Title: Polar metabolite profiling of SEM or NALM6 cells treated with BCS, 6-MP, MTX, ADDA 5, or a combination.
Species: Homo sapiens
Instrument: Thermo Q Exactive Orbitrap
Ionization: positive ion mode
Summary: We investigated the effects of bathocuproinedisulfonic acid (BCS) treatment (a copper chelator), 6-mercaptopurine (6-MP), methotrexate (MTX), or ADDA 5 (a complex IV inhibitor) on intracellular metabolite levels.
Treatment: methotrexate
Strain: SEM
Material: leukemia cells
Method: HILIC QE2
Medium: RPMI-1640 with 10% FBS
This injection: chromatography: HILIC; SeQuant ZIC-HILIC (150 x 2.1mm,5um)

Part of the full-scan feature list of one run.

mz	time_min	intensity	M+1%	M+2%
230.027	8.59	6.7e6	6	-
232.043	8.59	5.0e6	6	-
148.060	8.59	3.9e6	7	-
201.087	8.59	3.1e6	8	-
238.092	8.59	2.6e6	8	-
263.087	8.59	2.5e6	10	-
294.081	8.59	2.2e6	10	-
214.032	8.59	2.1e6	8	-
322.076	8.59	1.8e6	12	-
220.081	8.59	1.7e6	-	-
124.087	8.64	4.6e7	-	-
150.076	8.64	1.9e6	-	-
147.029	8.67	2.9e6	-	-
212.095	8.69	1.4e7	8	6
174.040	8.69	8.8e6	6	-
190.035	8.69	3.6e6	-	-
338.050	8.69	3.6e6	-	-
194.066	8.69	3.3e6	7	-
340.047	8.69	2.6e6	-	-
336.053	8.69	1.7e6	-	-
78.067	8.69	1.7e6	-	-
146.045	8.69	1.5e6	-	-
206.066	8.69	1.5e6	-	-
132.066	8.72	1.6e8	6	1
203.066	8.72	7.5e7	8	1
120.066	8.72	3.5e7	4	-
185.056	8.72	2.4e7	7	-
233.077	8.72	1.9e7	9	-
125.076	8.72	1.4e7	-	-
102.055	8.72	9.6e6	3	-
167.045	8.72	9.4e6	7	-
215.066	8.72	7.3e6	9	-
86.060	8.72	4.8e6	-	-
713.066	8.72	4.6e6	10	85
74.060	8.72	4.5e6	-	-
711.068	8.72	3.8e6	-	-
225.048	8.72	2.8e6	-	-
107.065	8.72	2.7e6	-	-
717.060	8.72	2.0e6	-	-
191.066	8.72	1.9e6	-	-
446.053	8.72	1.8e6	-	-
709.071	8.72	1.8e6	-	-
197.056	8.72	1.6e6	-	-
444.056	8.72	1.6e6	-	-
114.055	8.74	1.9e6	-	-
124.087	8.76	8.7e7	-	-
98.071	8.76	1.8e7	-	-
258.110	8.84	2.2e8	9	1
441.162	8.84	2.9e7	20	3
132.076	8.84	8.4e6	5	-
184.073	8.84	2.3e6	-	-
149.023	8.84	1.6e6	-	-
124.087	8.89	1.8e7	-	-
165.088	8.94	1.5e7	-	-
104.107	8.94	1.0e7	5	-
156.077	8.94	9.4e6	6	1
118.079	8.94	3.5e6	-	-
90.055	8.94	1.9e6	-	-
94.062	8.96	3.5e6	-	-
323.094	8.98	2.3e6	-	-
124.087	9.03	2.6e7	-	-
148.060	9.06	4.8e6	-	-
268.102	9.06	1.9e6	-	-
170.058	9.08	2.2e7	5	-
345.056	9.08	3.9e6	12	-
174.040	9.08	3.4e6	-	-
348.070	9.08	2.6e6	10	-
84.044	9.13	9.7e6	-	-
249.108	9.13	3.7e6	10	-
146.092	9.13	2.6e6	-	-
171.076	9.16	6.4e6	13	-
664.115	9.18	1.4e7	24	6
147.069	9.18	2.0e6	-	-
126.022	9.23	9.1e6	-	-
101.071	9.25	1.0e7	4	-
130.050	9.28	4.5e8	6	1
147.076	9.28	4.1e8	6	1
84.044	9.28	3.1e7	5	-
171.076	9.28	1.0e7	-	-
133.061	9.28	2.4e6	-	-
126.022	9.30	6.5e6	3	6
148.073	9.30	3.2e6	5	-
131.047	9.30	1.7e6	-	-
130.055	9.33	2.9e6	-	-
233.077	9.35	7.0e6	10	-
116.034	9.40	3.4e6	-	-
101.071	9.42	5.4e6	-	-
87.055	9.45	8.7e6	3	-
177.039	9.45	7.0e6	9	11
133.061	9.47	8.1e7	4	1
263.087	9.47	4.7e7	10	2
245.077	9.47	6.6e6	9	-
141.018	9.47	1.9e6	6	-
360.060	9.47	1.6e6	-	-
293.097	9.47	1.5e6	13	-
333.086	9.50	2.3e7	12	4
361.057	9.50	5.8e6	14	6
192.050	9.50	5.0e6	8	-
383.038	9.50	3.7e6	17	-
294.082	9.52	7.9e6	10	-
191.066	9.52	6.4e6	6	-
106.050	9.52	6.1e6	-	-
250.092	9.52	4.7e6	10	-
336.090	9.52	3.9e6	9	4
104.071	9.52	2.4e6	-	-
276.071	9.52	2.1e6	10	-
347.072	9.52	2.1e6	-	-
329.061	9.52	1.9e6	15	-
166.071	9.52	1.9e6	-	-
257.077	9.52	1.8e6	9	-
224.076	9.55	3.1e6	8	-
148.055	9.62	1.6e6	-	-
148.060	9.67	2.7e8	0	1
84.044	9.67	2.5e7	5	-
102.055	9.67	2.1e7	4	-
149.064	9.67	1.6e7	2	-
180.087	9.67	6.2e6	8	-
125.000	9.67	4.5e6	-	-
144.066	9.67	3.0e6	7	-
154.074	9.69	3.7e6	-	-
106.050	9.69	3.2e6	-	-
185.071	9.69	2.2e6	-	-
162.076	9.72	2.0e7	7	1
391.284	9.72	2.0e6	-	-
206.055	9.74	3.9e6	-	-
184.073	9.77	8.5e8	5	1
98.984	9.77	1.8e6	-	-
367.139	9.79	6.2e7	13	2
399.144	9.79	7.2e6	17	5
185.071	9.79	2.6e6	-	-
350.071	9.81	2.2e6	-	-
134.045	9.81	2.0e6	-	-
84.044	9.86	6.7e6	-	-
220.082	9.86	1.5e6	-	-
262.050	9.89	7.0e6	5	-
88.039	9.89	1.6e6	-	-
147.076	9.91	9.7e6	-	-
134.045	9.91	8.2e6	4	-
263.087	9.91	6.9e6	11	-
688.134	9.94	4.9e6	28	11
505.069	9.98	7.3e7	22	8
508.073	9.98	1.2e7	17	9
419.081	10.01	2.5e6	16	-
527.051	10.01	1.9e6	21	-
477.081	10.06	1.3e7	19	4
459.070	10.06	4.1e6	-	-
196.060	10.06	2.2e6	13	-
131.118	10.08	4.0e6	6	-
321.092	10.08	3.8e6	12	-
118.086	10.08	2.7e6	-	-
275.087	10.11	2.2e6	13	-
250.092	10.16	9.8e6	10	2
166.071	10.18	2.1e8	-	-
428.036	10.20	5.1e6	-	-
230.066	10.20	2.2e6	12	-
216.087	10.20	1.8e6	-	-
166.064	10.23	1.8e6	-	-
166.071	10.28	2.7e8	6	1
120.066	10.28	9.2e6	5	-
608.089	10.28	6.8e6	18	6
320.108	10.28	2.8e6	13	-
148.060	10.30	4.3e7	-	-
102.055	10.30	4.2e6	6	-
204.087	10.30	2.9e6	8	-
84.044	10.33	3.6e6	-	-
138.055	10.33	1.9e6	9	-
293.097	10.37	9.4e6	11	-
294.081	10.40	1.7e6	10	-
210.061	10.42	1.9e7	7	2
192.050	10.42	1.5e7	7	2
191.066	10.42	6.2e6	7	-
174.040	10.42	4.2e6	10	-
231.097	10.42	2.0e6	10	-
322.076	10.42	2.0e6	15	-
233.027	10.45	6.6e6	7	-
350.071	10.47	6.9e6	14	3
402.087	10.47	4.0e6	14	-
332.061	10.47	2.7e6	14	-
407.042	10.47	2.3e6	14	-
329.061	10.47	1.5e6	12	-
390.064	10.50	2.3e6	-	-
208.045	10.50	1.8e6	-	-
291.082	10.52	2.1e6	11	-
244.045	10.52	1.7e6	10	-
204.050	10.57	7.4e6	7	-
231.011	10.59	1.0e7	6	2
314.108	10.64	2.9e6	11	-
263.123	10.69	4.4e6	11	-
262.050	10.86	1.7e6	-	-
347.072	10.91	4.2e6	11	3
369.053	10.94	2.0e6	14	-
489.085	10.96	2.1e6	20	-
165.087	10.99	2.9e7	-	-
296.097	10.99	6.0e6	10	-
278.087	10.99	4.6e6	10	-
321.092	10.99	4.6e6	12	-
231.097	10.99	3.9e6	-	-
118.086	10.99	3.5e6	-	-
257.077	10.99	3.0e6	-	-
322.076	10.99	2.8e6	-	-
